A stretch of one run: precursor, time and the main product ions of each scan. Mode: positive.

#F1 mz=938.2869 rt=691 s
tall [above 25% of base peak]: 237.0792,299.0618,355.0707,356.0717,359.0289,371.1029,429.0904 | medium [5-25%]: 223.0629,238.0816,281.0499,285.0121,341.0151,357.0652,360.0302,372.1032,373.0845,415.0347,430.0910,431.0882,445.1192 | short [below 5%]: 225.0420,239.0786,266.9987,297.0810,361.0283,447.1087,806.6308,807.6318

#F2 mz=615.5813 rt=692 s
tall [above 25% of base peak]: 615.5844 | medium [5-25%]: 193.2178,332.2891,360.0292,391.2825,478.9685,482.3801,559.3712,559.5114,560.5211,568.5717,596.0524,612.6596,613.6603 | short [below 5%]: 271.2408

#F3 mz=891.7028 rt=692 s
tall [above 25% of base peak]: 891.7044 | medium [5-25%]: 277.2166,317.2060,319.2215,575.4951,577.5170,578.5197,600.5004,611.4675,615.5042,618.5131,889.6920 | short [below 5%]: 178.1245,193.1166,261.2328,286.0482,315.1924,488.3374,572.4859,592.4860,602.5222,613.4772,616.5140,758.5862,760.5801,852.7321,856.7481,888.7449

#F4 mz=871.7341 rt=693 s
tall [above 25% of base peak]: 869.7270,871.7324 | medium [5-25%]: 183.1132,235.2476,239.2411,321.2383,385.3179,438.4300,533.2946,573.4753,577.5182,593.2874,594.2697,613.4803,615.4879,615.5387,617.4697,625.5131,626.5469,671.5065,672.5341,783.6314,787.6170,806.5776,813.6351,867.6446,868.7007,868.7969

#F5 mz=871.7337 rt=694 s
tall [above 25% of base peak]: 758.6036,869.7269,871.7341 | medium [5-25%]: 263.1665,328.2957,533.2533,555.0207,561.3675,577.5255,578.5345,581.3909,589.4731,591.5101,592.2465,604.5487,615.4980,625.5251,626.5259,653.3855,667.6617,672.5179,749.5207,750.5081,754.6349,789.1867,808.6384,868.5521,869.6190

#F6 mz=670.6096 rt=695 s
tall [above 25% of base peak]: 386.3376,670.6061 | medium [5-25%]: 387.3451 | short [below 5%]: 263.2066,267.2896,324.3006,361.2033,388.3416,400.3479,457.2852,583.4142,611.3688,615.4835,615.5834,650.4665,667.5757,668.1334,668.7089

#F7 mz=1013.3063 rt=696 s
tall [above 25% of base peak]: 237.0790,299.0609,355.0704,356.0719,359.0287,371.1017,429.0886 | medium [5-25%]: 223.0637,225.0410,238.0798,239.0878,281.0486,285.0083,297.0860,300.0656,301.0623,341.0193,357.0701,358.0709,360.0306,361.0308,372.1015,373.0904,374.0842,415.0382,430.0871,431.0881,445.1212

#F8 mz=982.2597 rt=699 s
tall [above 25% of base peak]: 299.0619,355.0693,356.0715,359.0257 | medium [5-25%]: 223.0634,225.0439,267.0084,281.0500,285.0075,286.0056,297.0717,300.0597,341.0173,357.0662,360.0258,361.0244,371.1018,372.1044,373.0925,429.0887,430.0895,431.0892,445.1115,927.2369,928.2407 | short [below 5%]: 283.0285,301.0569,503.1077

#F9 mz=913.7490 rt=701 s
tall [above 25% of base peak]: 597.4829,600.5021,615.5015,782.5908,783.6041,784.6175,909.7227,910.7305,911.7220,913.7448 | medium [5-25%]: 259.0955,263.2368,329.1837,521.4344,571.3271,603.5259,616.4954,626.4360,642.4280,654.4921,657.4839,781.5916,785.6127,786.6130,791.6460,821.6111,829.5828,893.7299

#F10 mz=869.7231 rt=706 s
tall [above 25% of base peak]: 867.7024,869.7156 | medium [5-25%]: 245.2283,247.2459,319.2266,459.3617,574.4807,574.5319,575.5121,576.5031,577.5095,588.2335,613.4783,614.4871,615.3959,615.4946,625.5345,626.5278,749.5004,750.5094,759.4480,808.5900,809.5749,809.6039,810.5858,851.0415,866.6923,867.6172

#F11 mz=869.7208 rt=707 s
tall [above 25% of base peak]: 869.7145 | medium [5-25%]: 319.2331,554.0074,576.5065,589.3521,613.4708,615.4890,749.5225,750.5182,788.6299,808.5914,809.6207,865.6754,866.9182,867.6359 | short [below 5%]: 275.1674,299.0578,475.4541,614.4767,616.4889,627.5233,692.3922,699.4679,796.6391,820.7430,821.7382,866.6939,867.7039

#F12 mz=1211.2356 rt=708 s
tall [above 25% of base peak]: 1151.2897,1152.2854,1153.2859,1154.2733,1155.2789 | medium [5-25%]: 467.1081,1153.4071,1156.2681,1156.3521,1157.3151,1211.2330 | short [below 5%]: 357.0621,440.2544,447.0916,507.1062,541.1191,543.1288,609.0109,655.1365,729.1352,731.0385,731.5858,781.0139,1150.9293,1153.4779,1153.6624,1155.3741,1209.2048

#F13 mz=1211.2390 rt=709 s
tall [above 25% of base peak]: 1151.2968,1152.2913,1153.2764,1154.2812 | medium [5-25%]: 432.1092,1153.1272,1155.2870,1155.4893,1156.2682,1157.2494,1157.8452,1211.2390 | short [below 5%]: 355.0640,506.9815,543.1227,617.1240,657.1212,809.6049,1039.2815,1046.7324,1147.7858,1154.1350,1154.5160,1154.8727,1155.4301,1158.2955,1207.1454,1209.2142

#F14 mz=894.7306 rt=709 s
tall [above 25% of base peak]: 601.5196,891.6967,892.7183,894.7246 | medium [5-25%]: 201.1578,234.0744,240.2446,243.1476,263.2455,294.2718,317.2140,319.2260,321.2386,323.2928,489.1451,575.5044,577.5198,587.2598,599.5016,603.5397,611.4616,615.4932,637.4922,639.4978,649.0398,712.5560,890.7009,890.7679

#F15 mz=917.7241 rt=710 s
tall [above 25% of base peak]: 917.7213 | medium [5-25%]: 637.4838,915.7819 | short [below 5%]: 180.1466,233.2337,277.2164,339.3297,344.1537,344.2836,351.2655,496.4550,601.5218,604.5443,610.4757,615.5410,617.4940,635.4543,642.4897,677.9849,726.4389,762.6238,786.6342,796.6260,809.6196,826.5057,914.7694,915.6928,915.7433

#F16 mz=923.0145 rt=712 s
tall [above 25% of base peak]: 918.7281,919.7348,920.7419,923.0156 | medium [5-25%]: 267.0826,301.0581,313.0920,317.2011,319.2249,355.0652,359.0186,429.0887,475.2839,526.3243,577.5211,601.5267,625.2236,635.4981,637.4874,641.5212,671.5336,759.5996,789.9844,808.5814,809.6127,920.4773,920.5665,920.6628

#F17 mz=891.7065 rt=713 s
tall [above 25% of base peak]: 577.5140,601.5193,891.7112 | medium [5-25%]: 212.0796,261.2220,263.2317,277.2062,313.2716,319.2231,339.2816,344.3727,374.3718,431.1807,510.4643,517.4430,549.2329,575.5037,578.5142,591.4960,600.5023,603.4989,615.6502,617.5161,639.4996,758.5938,853.7230,857.7565,889.6808

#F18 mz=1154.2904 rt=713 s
tall [above 25% of base peak]: 299.0588,300.0612,301.0609,355.0699,356.0722,357.0680,358.0621,359.0648,361.0287,371.0991,372.1004,373.0981,429.0920,430.0938,431.0833,433.0864,445.1175,447.1204,1151.2820,1152.2831,1154.2762 | medium [5-25%]: 223.0627,239.0925,374.0994,376.0902,415.0399,449.1259,505.1101

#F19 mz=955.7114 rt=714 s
tall [above 25% of base peak]: 897.7549,898.7505 | medium [5-25%]: 172.9729,281.0612,350.0218,355.0689,405.2002,419.2182,465.3614,471.0919,561.5056,578.5284,585.2336,643.4291,671.5285,701.5587,738.5464,768.6441,777.5201,895.7718,896.6943,896.7535,899.7263,901.6341,914.6544,929.2233,953.7518,955.7146

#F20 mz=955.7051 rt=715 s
tall [above 25% of base peak]: 897.7576,898.7725 | medium [5-25%]: 184.0735,245.1336,261.1824,301.0684,345.1367,351.2437,391.2539,421.2118,554.0029,575.4178,613.3841,652.4630,839.5607,857.2554,870.7404,892.7347,893.7315,895.6612,895.7349,896.7500,897.9247,899.7459,900.7534,951.7895,952.7870,953.7894

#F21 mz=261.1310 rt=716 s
tall [above 25% of base peak]: 261.1323 | medium [5-25%]: 178.1164,183.0857,201.1369,202.0526

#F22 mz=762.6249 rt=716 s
tall [above 25% of base peak]: 500.3958,762.6234 | medium [5-25%]: 480.3665,498.3809,499.3816,502.4150,671.5176,672.5250,673.5381,674.5428,758.5923,759.5985,760.6157 | short [below 5%]: 184.0754,191.1118,240.0945,263.1046,281.0567,382.3351,436.3168,466.3775,481.3767,501.3954,684.5865,685.5588,687.5712,692.5646,706.4855

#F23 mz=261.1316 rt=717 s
tall [above 25% of base peak]: 261.1338 | medium [5-25%]: 203.1533,204.1006,214.0997 | short [below 5%]: 216.9074

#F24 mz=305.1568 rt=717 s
tall [above 25% of base peak]: 305.1606 | medium [5-25%]: 189.1364,216.1102,228.8947,257.0645,303.3086

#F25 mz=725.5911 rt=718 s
tall [above 25% of base peak]: 317.2107,725.5891 | medium [5-25%]: 189.1660,209.1557,259.2521,315.1945,318.2168,341.3000,351.3670,369.2727,459.3721,460.3722,468.3719,475.4026,589.4960,592.4490,597.8964,603.5253,605.4684,625.5149,670.5990,671.6395,681.9133,686.4542,687.4250,722.5994,723.6260,723.7725

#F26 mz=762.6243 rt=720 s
tall [above 25% of base peak]: 498.3761,500.3991,762.6249 | medium [5-25%]: 184.0725,480.3762,482.3815,483.3916,501.4034,502.4123,503.4150,671.5200,672.5255,673.5360,674.5492,759.5995,760.6047 | short [below 5%]: 236.1520,393.3018,415.2732,499.3841,499.4184,655.5300,684.5530,685.5571,686.5757,687.5728,758.5880,760.4583

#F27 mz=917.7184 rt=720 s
tall [above 25% of base peak]: 917.7242 | medium [5-25%]: 615.4942,625.2216,637.4907,642.2204,643.2335,914.7601 | short [below 5%]: 254.2517,259.2079,261.2201,317.2118,319.2156,386.3051,562.3898,583.2164,593.1987,599.5023,601.5156,603.5421,604.5358,616.4913,617.5078,617.8755,634.4558,639.3116,815.5464,900.5999,915.7219

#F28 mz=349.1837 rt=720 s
tall [above 25% of base peak]: 349.1828 | medium [5-25%]: 255.0675,285.0868,304.1571,347.1447,347.1746

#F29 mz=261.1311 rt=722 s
tall [above 25% of base peak]: 261.1313 | short [below 5%]: 167.0743,210.8913

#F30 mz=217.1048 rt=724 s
tall [above 25% of base peak]: 217.1045 | medium [5-25%]: 174.1239,175.1225,180.0777,201.0864,201.1340,215.2489 | short [below 5%]: 176.0948

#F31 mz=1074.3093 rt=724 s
tall [above 25% of base peak]: 299.0626,355.0707,356.0710,357.0655,359.0301,371.1024,429.0905,430.0904 | medium [5-25%]: 221.0885,225.0397,239.0957,281.0515,285.0126,287.0078,297.0888,300.0621,301.0590,341.0155,360.0323,372.1033,373.0919,375.0961,415.0342,431.0879,445.1179,503.1032 | short [below 5%]: 223.0602,758.5963

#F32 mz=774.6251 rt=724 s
tall [above 25% of base peak]: 774.6238 | medium [5-25%]: 195.0006,578.5154,739.4298,740.4455,741.4461,772.6176 | short [below 5%]: 224.0603,319.2567,329.2565,334.2343,355.0729,385.3841,393.3546,429.0960,430.0953,437.2128,447.7991,466.3340,483.1897,486.3253,577.5165,624.3705,631.5394,632.5629,688.5571,693.9907,737.3924

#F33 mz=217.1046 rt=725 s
tall [above 25% of base peak]: 217.1059 | medium [5-25%]: 172.0797,176.1089,177.1370,199.1301

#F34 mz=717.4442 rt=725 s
tall [above 25% of base peak]: 717.4438 | medium [5-25%]: 232.2080,364.3603,436.1854,437.2023,461.2072,462.2094,463.2099,538.9432,575.5032,576.5153,577.5245,578.5189,601.5129,603.5327,621.4916,714.6582 | short [below 5%]: 197.0459,203.1790,212.0358,239.1356,239.2476,265.2509,306.3003,307.2489,340.7786,341.2932,486.4794

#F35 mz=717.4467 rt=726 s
tall [above 25% of base peak]: 461.2061,575.5060,577.5141,578.5099,717.4382 | medium [5-25%]: 184.8878,194.1597,195.0090,247.2431,256.8260,265.2527,286.0029,303.2254,331.0477,339.2802,425.2318,437.2022,445.7693,447.7326,463.2133,489.3295,599.5094,613.5858,621.5073,622.5157,714.4515,715.4499,715.6934

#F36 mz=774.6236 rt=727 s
tall [above 25% of base peak]: 739.4266,774.6275 | medium [5-25%]: 186.0763,195.0015,223.0687,365.2371,429.1050,437.2053,473.3636,520.5004,577.5267,587.3889,612.0361,693.9825,740.4251,741.4391,771.6124,772.6191 | short [below 5%]: 194.9783,196.8663,218.0773,304.2834,371.1541,394.1690,417.3499,464.2717,495.2119,599.4921

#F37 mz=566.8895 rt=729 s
tall [above 25% of base peak]: 226.9501 | medium [5-25%]: 225.0127,228.9523,289.8998,295.2197,347.1555,355.0042,369.8533,399.1868,427.8029,555.0701,563.5250 | short [below 5%]: 564.2779

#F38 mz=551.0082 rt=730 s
tall [above 25% of base peak]: 166.9507,175.9862,184.0836,191.0171,210.9122,213.9347,228.9460,302.8487,302.9381,303.9584,314.0720,361.9711,362.9023,416.4813,417.0278,435.4476,441.7986,448.9251,460.2323,460.7500,471.9811,479.4647,509.8737,512.7490,528.4910,530.7685,544.0676,545.9351

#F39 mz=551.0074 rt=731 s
tall [above 25% of base peak]: 168.9358,179.1759,183.0020,264.8853,319.1604,348.9878,397.9637,421.4996,441.4729,472.9970,487.4082,507.8779,509.9804,523.9612,543.9468,545.9653,546.0163,546.8983,548.8503,549.4160

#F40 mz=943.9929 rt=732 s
tall [above 25% of base peak]: 682.6317,683.6379,943.9833 | medium [5-25%]: 184.0688,265.2788,280.2706,282.2737,302.2963,365.3412,382.3805,405.1644,424.3805,427.0764,461.2089,516.6179,538.5170,549.4926,601.5655,640.8576,646.6006,664.6339,665.6362,669.5487,674.7288,688.6169,709.0319,717.2709,806.3710

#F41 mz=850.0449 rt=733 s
tall [above 25% of base peak]: 807.9984,809.0141 | medium [5-25%]: 239.2347,284.2944,286.0681,300.2695,337.2605,362.7758,443.1573,466.1449,466.4174,513.1450,523.4720,527.7526,533.9162,554.7066,575.4999,588.2491,591.5399,609.5515,630.6271,644.6597,666.6420,686.5997,717.2174,719.0171,750.3119,810.0204

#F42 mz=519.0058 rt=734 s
tall [above 25% of base peak]: 188.8951,196.8551,209.0208,232.9264,307.1482,308.8167,314.9155,321.9619,330.9650,331.8264,358.0351,361.3132,386.7667,390.4395,424.4838,433.4901,439.2074,444.4755,449.4941,451.4919,472.6666,480.4832,484.9611,486.6659,498.4899,500.9864,504.7043,507.5063

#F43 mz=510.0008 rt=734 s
tall [above 25% of base peak]: 212.9314,213.1254,222.9371,282.2745,295.8164,314.8870,321.9077,324.3438,335.1795,337.1712,340.3145,348.8160,350.3130,352.0984,368.8235,377.9657,388.3084,395.4839,412.7911,425.1175,431.8196,442.4896,444.8186,453.9639,454.9432,456.2529,467.9253,487.2017

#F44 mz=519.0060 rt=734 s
tall [above 25% of base peak]: 214.9172,250.9412,386.4763,395.4832,412.1914,424.4682,442.4911,461.0745,481.9728,507.5016,510.4312 | medium [5-25%]: 211.9344,216.9562,228.9256,305.6715,312.9552,324.8295,354.7901,432.4857,433.4705,437.7743,443.0083,451.5012,461.2130,467.3761,477.1908,498.4843,509.9018

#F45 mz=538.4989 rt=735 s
tall [above 25% of base peak]: 214.9168,250.9399,285.9393,293.9991,309.0537,332.7848,352.7523,365.0662,372.7346,377.4651,381.1859,396.7042,404.3152,404.4860,408.2383,419.7914,424.4684,431.8115,441.5060,451.4849,470.8359,478.7950,482.3749,484.8363,492.1795,507.5074,526.2131,536.6743

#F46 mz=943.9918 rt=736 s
tall [above 25% of base peak]: 943.9946 | medium [5-25%]: 214.9240,261.9268,267.9352,277.9588,482.7997,579.1688,584.2111,599.1971,654.7858,663.8331,666.3560,682.6403,683.6212,688.5472,696.6130,740.7605,745.2136,768.6983,777.3146,785.0010,785.5275,810.1920,811.3020,830.5404,844.4727,844.6197,868.9518

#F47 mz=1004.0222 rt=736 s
tall [above 25% of base peak]: 222.8636,844.1146,903.9907,931.6828,943.9937,944.4387,945.0236 | medium [5-25%]: 222.0845,262.9381,291.9646,295.0270,305.9375,318.9084,355.0914,362.8491,368.1482,387.0347,458.7402,657.7413,752.6603,771.5482,825.0721,859.2757,873.6328,918.7183,961.3847,962.8603,981.5499

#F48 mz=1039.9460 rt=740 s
tall [above 25% of base peak]: 922.0092,977.9390,995.9631,1005.9716,1021.9343,1039.9467 | medium [5-25%]: 206.9188,214.9257,248.8917,324.7776,447.3211,474.9434,497.7710,503.9620,508.7787,510.9695,551.3434,677.3887,689.1046,821.6087,834.1047,870.0517,898.0035,929.6993,1006.3352,1006.9663,1022.9451,1037.9417

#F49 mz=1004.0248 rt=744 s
tall [above 25% of base peak]: 943.9938,944.9929 | medium [5-25%]: 252.8996,284.9287,290.9362,319.9289,357.7872,369.8337,445.0231,453.0787,683.8594,689.9859,699.3629,769.5443,784.1591,814.4548,819.0999,823.9204,838.5380,844.0053,850.4443,891.4805,922.0178,923.0566,979.9405,983.9559,993.9371,1001.9744

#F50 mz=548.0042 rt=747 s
tall [above 25% of base peak]: 271.2300,306.8705,335.8050,343.8879,375.9983,385.4698,386.4675,389.3869,398.6742,405.6914,411.9371,424.1428,431.5083,450.4674,451.9033,452.9667,453.9774,458.9817,470.8173,490.4711,493.6508,495.9792,507.2146,509.2015,543.9677,545.9646

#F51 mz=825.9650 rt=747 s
tall [above 25% of base peak]: 825.9671 | medium [5-25%]: 341.8392,504.8087,523.7802,538.8662,579.7229,592.1541,595.5876,631.9125,642.8419,653.1890,693.9376,711.7709,790.0071,822.0159 | short [below 5%]: 302.8144,376.9221,575.6007,614.6232,674.2390,774.5182

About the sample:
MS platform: maXis
This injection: run type: standard; method: C18 reversed phase, ESI, maXis Q-TOF
Title: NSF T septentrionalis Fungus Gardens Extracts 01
